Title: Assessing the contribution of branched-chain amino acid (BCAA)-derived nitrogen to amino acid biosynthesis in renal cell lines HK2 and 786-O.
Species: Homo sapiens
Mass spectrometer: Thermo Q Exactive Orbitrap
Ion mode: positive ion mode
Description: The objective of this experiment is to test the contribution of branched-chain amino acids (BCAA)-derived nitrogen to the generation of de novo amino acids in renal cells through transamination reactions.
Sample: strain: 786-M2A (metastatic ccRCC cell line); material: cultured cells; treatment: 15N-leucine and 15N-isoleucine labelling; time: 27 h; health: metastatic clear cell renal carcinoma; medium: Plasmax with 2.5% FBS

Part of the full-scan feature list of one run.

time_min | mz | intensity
0.09 | 157.169 | 5.7e5
0.12 | 146.165 | 8.6e5
0.12 | 180.044 | 2.2e5
0.12 | 90.091 | 1.7e5
0.12 | 275.257 | 1.2e5
0.12 | 139.050 | 9.2e4
0.14 | 242.157 | 1.3e5
0.14 | 283.164 | 1.0e5
0.14 | 300.201 | 8.7e4
0.16 | 268.892 | 1.2e5
0.16 | 316.187 | 1.1e5
0.20 | 129.127 | 1.1e5
0.20 | 115.075 | 9.5e4
0.22 | 234.133 | 2.2e5
0.22 | 81.044 | 2.0e5
0.22 | 239.148 | 1.6e5
0.22 | 144.927 | 1.3e5
0.22 | 188.957 | 9.3e4
0.22 | 247.226 | 8.5e4
0.25 | 309.203 | 3.4e5
0.25 | 123.055 | 1.7e5
0.27 | 116.107 | 1.0e5
0.31 | 114.066 | 1.7e5
0.31 | 318.899 | 1.3e5
0.31 | 348.989 | 1.0e5
0.34 | 168.946 | 2.6e5
0.34 | 151.032 | 1.5e5
0.34 | 221.138 | 8.6e4
0.36 | 114.127 | 9.6e4
0.38 | 338.265 | 8.9e4
0.42 | 166.097 | 2.1e5
0.42 | 151.111 | 9.6e4
0.44 | 138.066 | 1.3e5
0.44 | 139.050 | 8.9e4
0.46 | 172.096 | 2.7e5
0.49 | 127.086 | 1.5e5
0.49 | 223.096 | 1.4e5
0.51 | 274.909 | 3.0e5
0.51 | 125.071 | 2.1e5
0.51 | 129.138 | 1.5e5
0.51 | 210.169 | 9.8e4
0.53 | 166.143 | 9.2e4
0.55 | 108.080 | 1.2e5
0.55 | 228.268 | 9.2e4
0.55 | 261.159 | 8.6e4
0.55 | 333.188 | 8.6e4
0.57 | 346.031 | 2.2e5
0.57 | 115.094 | 2.0e5
0.57 | 101.059 | 1.6e5
0.57 | 202.180 | 1.3e5
0.57 | 191.127 | 1.0e5
0.57 | 143.081 | 9.8e4
0.59 | 340.881 | 1.2e5
0.62 | 202.921 | 1.6e5
0.62 | 172.133 | 1.1e5
0.64 | 234.917 | 4.9e5
0.64 | 277.198 | 1.2e5
0.66 | 350.986 | 1.0e5
0.68 | 106.086 | 1.2e5
0.70 | 296.917 | 9.1e4
0.72 | 125.107 | 1.6e5
0.72 | 165.113 | 1.4e5
0.72 | 170.117 | 1.2e5
0.72 | 215.125 | 9.7e4
0.74 | 232.190 | 2.0e5
0.77 | 220.169 | 9.4e4
0.77 | 95.060 | 8.9e4
0.79 | 289.256 | 1.2e5
0.79 | 235.153 | 1.1e5
0.83 | 139.086 | 9.3e4
0.85 | 388.226 | 1.2e5
0.85 | 128.070 | 1.1e5
0.87 | 98.984 | 5.9e5
0.87 | 145.985 | 4.0e5
0.87 | 348.028 | 8.7e4
0.89 | 233.914 | 1.1e6
0.89 | 237.910 | 2.3e5
0.92 | 405.198 | 2.1e5
0.92 | 155.117 | 1.1e5
0.94 | 164.066 | 1.3e5
0.94 | 199.180 | 9.9e4
1.02 | 103.955 | 2.6e5
1.02 | 262.143 | 1.7e5
1.09 | 122.081 | 9.7e4
1.15 | 177.054 | 2.1e5
1.15 | 155.046 | 1.3e5
1.15 | 101.107 | 1.2e5
1.18 | 98.984 | 5.8e5
1.18 | 88.050 | 8.5e4
1.20 | 139.050 | 1.1e5
1.22 | 235.912 | 9.9e5
1.22 | 335.156 | 2.2e5
1.24 | 198.185 | 2.0e5
1.26 | 310.234 | 3.0e5
1.26 | 306.253 | 1.2e5
1.28 | 190.957 | 1.3e5
1.30 | 115.123 | 1.0e5
1.30 | 180.101 | 9.1e4
1.32 | 261.120 | 1.0e6
1.32 | 216.066 | 7.3e5
1.32 | 250.050 | 6.1e5
1.32 | 193.094 | 3.2e5
1.32 | 191.110 | 2.3e5
1.32 | 105.074 | 2.3e5
1.32 | 275.103 | 1.7e5
1.32 | 257.149 | 1.5e5
1.32 | 214.098 | 1.4e5
1.32 | 212.084 | 1.4e5
1.32 | 264.158 | 1.3e5
1.32 | 193.133 | 1.2e5
1.32 | 198.112 | 1.1e5
1.32 | 212.086 | 1.1e5
1.32 | 142.086 | 9.9e4
1.32 | 213.094 | 9.4e4
1.35 | 475.296 | 6.1e5
1.35 | 578.359 | 3.1e5
1.35 | 313.175 | 3.1e5
1.35 | 256.165 | 2.3e5
1.35 | 385.273 | 2.3e5
1.35 | 260.221 | 1.3e5
1.35 | 212.105 | 1.2e5
1.35 | 228.122 | 1.1e5
1.35 | 383.216 | 1.1e5
1.35 | 154.086 | 8.5e4
1.37 | 339.288 | 7.5e5
1.37 | 627.533 | 4.5e5
1.37 | 603.533 | 3.6e5
1.37 | 629.548 | 2.9e5
1.37 | 577.517 | 2.6e5
1.37 | 605.549 | 2.1e5
1.37 | 625.516 | 1.7e5
1.39 | 196.080 | 2.0e5
1.41 | 628.192 | 1.0e6
1.41 | 702.210 | 5.6e5
1.41 | 728.556 | 4.5e5
1.41 | 722.509 | 4.4e5
1.41 | 703.211 | 4.2e5
1.41 | 740.518 | 4.0e5
1.41 | 684.201 | 3.8e5
1.41 | 706.450 | 3.6e5
1.41 | 391.202 | 3.5e5
1.41 | 744.509 | 3.2e5
1.41 | 704.209 | 3.2e5
1.41 | 594.375 | 3.1e5
1.41 | 430.377 | 2.3e5
1.41 | 700.524 | 2.2e5
1.43 | 716.520 | 1.0e6
1.43 | 422.325 | 8.5e5
1.43 | 610.182 | 8.0e5
1.43 | 408.294 | 7.8e5
1.43 | 690.456 | 5.9e5
1.43 | 449.336 | 5.8e5
1.43 | 261.148 | 5.3e5
1.43 | 429.238 | 4.8e5
1.43 | 429.371 | 4.4e5
1.43 | 616.388 | 3.9e5
1.43 | 445.119 | 3.9e5
1.43 | 124.999 | 3.8e5
1.43 | 738.538 | 3.4e5
1.43 | 299.257 | 3.0e5
1.43 | 740.555 | 3.0e5
1.43 | 490.387 | 3.0e5
1.43 | 570.456 | 2.9e5
1.43 | 714.500 | 2.9e5
1.43 | 722.996 | 2.4e5
1.43 | 480.352 | 2.3e5
1.43 | 628.424 | 1.7e5
1.45 | 697.451 | 1.2e6
1.45 | 463.129 | 1.1e6
1.45 | 675.437 | 1.1e6
1.45 | 742.534 | 1.0e6
1.45 | 741.476 | 1.0e6
1.45 | 392.184 | 9.7e5
1.45 | 371.100 | 8.6e5
1.45 | 364.268 | 8.1e5
1.45 | 167.033 | 8.0e5
1.45 | 121.028 | 7.5e5
1.45 | 742.490 | 7.2e5
1.45 | 184.073 | 7.0e5
1.45 | 587.386 | 6.7e5
1.45 | 452.321 | 6.0e5
1.45 | 618.398 | 5.7e5
1.45 | 113.132 | 5.6e5
1.45 | 436.341 | 5.4e5
1.45 | 667.442 | 5.1e5
1.45 | 726.501 | 4.8e5
1.45 | 565.373 | 4.7e5
1.45 | 689.455 | 4.7e5
1.45 | 482.403 | 4.6e5
1.45 | 660.414 | 4.4e5
1.45 | 682.428 | 4.2e5
1.45 | 654.440 | 4.1e5
1.45 | 540.372 | 3.8e5
1.45 | 690.504 | 3.8e5
1.45 | 378.283 | 3.8e5
1.45 | 645.429 | 3.5e5
1.45 | 713.445 | 3.3e5
1.45 | 638.402 | 3.2e5
1.45 | 375.158 | 3.1e5
1.45 | 572.362 | 3.1e5
1.45 | 466.337 | 3.1e5
1.45 | 584.398 | 3.0e5
1.45 | 614.445 | 3.0e5
1.45 | 97.820 | 2.9e5
1.45 | 436.325 | 2.8e5
1.45 | 528.336 | 2.7e5
1.45 | 510.363 | 2.5e5
1.45 | 725.482 | 2.5e5
1.45 | 403.231 | 2.5e5
1.45 | 748.468 | 2.5e5
1.45 | 450.377 | 2.5e5
1.45 | 726.455 | 2.4e5
1.45 | 659.443 | 2.2e5
1.45 | 703.468 | 2.2e5
1.47 | 719.465 | 1.1e6
1.47 | 631.412 | 1.0e6
1.47 | 482.367 | 8.8e5
1.47 | 742.571 | 8.0e5
1.47 | 223.063 | 7.8e5
1.47 | 702.503 | 7.7e5
1.47 | 297.081 | 7.2e5
1.47 | 81.506 | 6.0e5
1.47 | 690.540 | 6.0e5
1.47 | 438.378 | 5.8e5
1.47 | 692.520 | 5.6e5
1.47 | 378.320 | 5.4e5
1.47 | 81.504 | 5.3e5
1.47 | 422.346 | 5.0e5
1.47 | 454.291 | 4.8e5
1.47 | 406.137 | 4.6e5
1.47 | 733.482 | 4.6e5
1.47 | 526.430 | 4.1e5
1.47 | 570.419 | 4.1e5
1.47 | 543.359 | 4.1e5
1.47 | 711.466 | 3.9e5
1.47 | 422.310 | 3.9e5
1.47 | 466.372 | 3.8e5
1.47 | 610.414 | 3.6e5
1.47 | 669.421 | 3.5e5
1.47 | 661.422 | 3.4e5
1.47 | 81.170 | 3.3e5
1.47 | 255.231 | 3.2e5
1.47 | 510.398 | 3.0e5
1.47 | 81.169 | 2.9e5
1.47 | 328.211 | 2.8e5
1.47 | 512.341 | 2.8e5
1.47 | 614.481 | 2.8e5
1.47 | 253.085 | 2.4e5
1.47 | 205.085 | 2.4e5
1.47 | 297.241 | 2.1e5
1.47 | 418.338 | 2.1e5
1.47 | 82.951 | 2.0e5
1.47 | 664.525 | 1.7e5
1.49 | 227.200 | 1.0e6
1.49 | 609.399 | 8.4e5
1.49 | 526.394 | 5.1e5
1.49 | 341.153 | 4.9e5
1.49 | 680.518 | 4.8e5
1.49 | 333.262 | 4.7e5
1.49 | 692.555 | 4.3e5
1.49 | 714.539 | 4.0e5
1.49 | 731.602 | 3.8e5
1.49 | 380.336 | 3.5e5
1.49 | 468.388 | 3.3e5
1.49 | 190.071 | 3.3e5
1.49 | 391.317 | 3.1e5
1.49 | 366.284 | 3.1e5
1.49 | 424.362 | 3.0e5
1.49 | 406.352 | 2.9e5
1.49 | 717.588 | 2.8e5
1.49 | 468.315 | 2.7e5
1.49 | 554.425 | 2.5e5
1.49 | 729.588 | 2.5e5
1.49 | 332.119 | 2.3e5
1.49 | 450.340 | 2.2e5
1.49 | 623.414 | 2.2e5
1.49 | 183.137 | 2.1e5
1.49 | 662.509 | 1.7e5
1.52 | 650.436 | 1.1e6
1.52 | 676.451 | 8.3e5
1.52 | 689.556 | 7.6e5
1.52 | 272.185 | 7.1e5
1.52 | 376.189 | 6.7e5
1.52 | 678.468 | 6.6e5
1.52 | 277.179 | 5.6e5
1.52 | 738.444 | 5.6e5
1.52 | 380.190 | 4.7e5
1.52 | 431.351 | 4.0e5
1.52 | 221.117 | 3.1e5
1.52 | 289.236 | 3.1e5
1.52 | 382.279 | 3.0e5
1.52 | 666.505 | 2.8e5
1.52 | 565.874 | 2.8e5
1.52 | 322.258 | 2.8e5
1.52 | 319.174 | 2.6e5
1.52 | 452.393 | 2.5e5
1.52 | 647.406 | 2.3e5
1.52 | 408.367 | 2.3e5
1.54 | 430.278 | 1.1e6
1.54 | 255.158 | 9.2e5
1.54 | 530.283 | 7.2e5
1.54 | 417.335 | 7.0e5
1.54 | 413.252 | 6.0e5
1.54 | 554.287 | 5.6e5
1.54 | 428.299 | 5.2e5
1.54 | 379.247 | 4.5e5
1.54 | 394.351 | 4.2e5
1.54 | 294.205 | 4.0e5
1.54 | 335.163 | 3.4e5
1.54 | 336.310 | 3.0e5
1.54 | 171.137 | 3.0e5
1.54 | 556.301 | 3.0e5
1.54 | 598.353 | 2.9e5
1.54 | 508.302 | 2.8e5
1.54 | 510.300 | 2.7e5
1.54 | 350.325 | 2.6e5
1.54 | 328.320 | 2.4e5
1.54 | 648.421 | 2.4e5
1.54 | 427.232 | 2.4e5
1.54 | 163.110 | 2.0e5
1.54 | 364.341 | 2.0e5
1.56 | 259.168 | 1.1e6
1.56 | 694.419 | 1.0e6
1.56 | 343.168 | 8.1e5
1.56 | 518.257 | 8.0e5
1.56 | 550.349 | 7.9e5
1.56 | 440.280 | 7.2e5
1.56 | 500.320 | 6.9e5
1.56 | 451.229 | 6.3e5
1.56 | 399.245 | 6.1e5
1.56 | 569.330 | 5.5e5
1.56 | 117.070 | 5.5e5
1.56 | 635.370 | 4.7e5
1.56 | 613.357 | 4.5e5
1.56 | 591.344 | 4.4e5
1.56 | 339.179 | 4.3e5
1.56 | 326.304 | 4.2e5
1.56 | 325.158 | 4.1e5
1.56 | 209.153 | 4.0e5
1.56 | 159.065 | 3.9e5
1.56 | 107.049 | 3.8e5
1.56 | 191.164 | 3.8e5
1.56 | 445.242 | 3.6e5
1.56 | 444.259 | 3.6e5
1.56 | 467.224 | 3.5e5
1.56 | 327.173 | 3.4e5
1.56 | 221.095 | 3.3e5
1.56 | 526.312 | 3.1e5
1.56 | 275.257 | 2.7e5
1.56 | 488.288 | 2.4e5
1.56 | 622.406 | 2.3e5
1.56 | 400.243 | 2.2e5
1.58 | 502.291 | 1.1e6
1.58 | 526.291 | 1.1e6
1.58 | 239.127 | 1.0e6
1.58 | 736.429 | 1.0e6
1.58 | 446.273 | 1.0e6
1.58 | 608.385 | 9.5e5
1.58 | 98.984 | 8.4e5
1.58 | 372.222 | 8.1e5
1.58 | 435.234 | 7.3e5
1.58 | 716.433 | 6.2e5
1.58 | 377.232 | 6.2e5
1.58 | 652.409 | 6.1e5
1.58 | 547.318 | 6.0e5
1.58 | 528.307 | 5.7e5
1.58 | 421.258 | 5.5e5
1.58 | 525.305 | 5.4e5
1.58 | 192.138 | 5.4e5
1.58 | 416.248 | 5.1e5
1.58 | 101.059 | 5.0e5
1.58 | 235.153 | 4.9e5
1.58 | 462.268 | 4.9e5
1.58 | 481.279 | 4.8e5
1.58 | 506.359 | 4.6e5
1.58 | 236.112 | 4.5e5
1.58 | 193.101 | 4.5e5
1.58 | 140.010 | 4.3e5
1.58 | 343.132 | 4.3e5
1.58 | 431.093 | 3.9e5
1.58 | 522.319 | 3.9e5
1.58 | 443.271 | 3.8e5
1.58 | 460.273 | 3.7e5
1.58 | 118.065 | 3.7e5
1.58 | 572.332 | 3.7e5
1.58 | 155.046 | 3.6e5
1.58 | 696.435 | 3.6e5
1.58 | 657.383 | 3.5e5
1.58 | 500.269 | 3.5e5
1.58 | 456.242 | 3.4e5
1.58 | 105.070 | 3.3e5
1.58 | 725.556 | 3.1e5
1.58 | 313.157 | 2.8e5
1.58 | 524.334 | 2.8e5
1.58 | 399.344 | 2.8e5
1.58 | 225.148 | 2.7e5
1.58 | 177.054 | 2.5e5
1.58 | 253.179 | 2.4e5
1.58 | 327.137 | 2.2e5
1.58 | 238.164 | 2.2e5
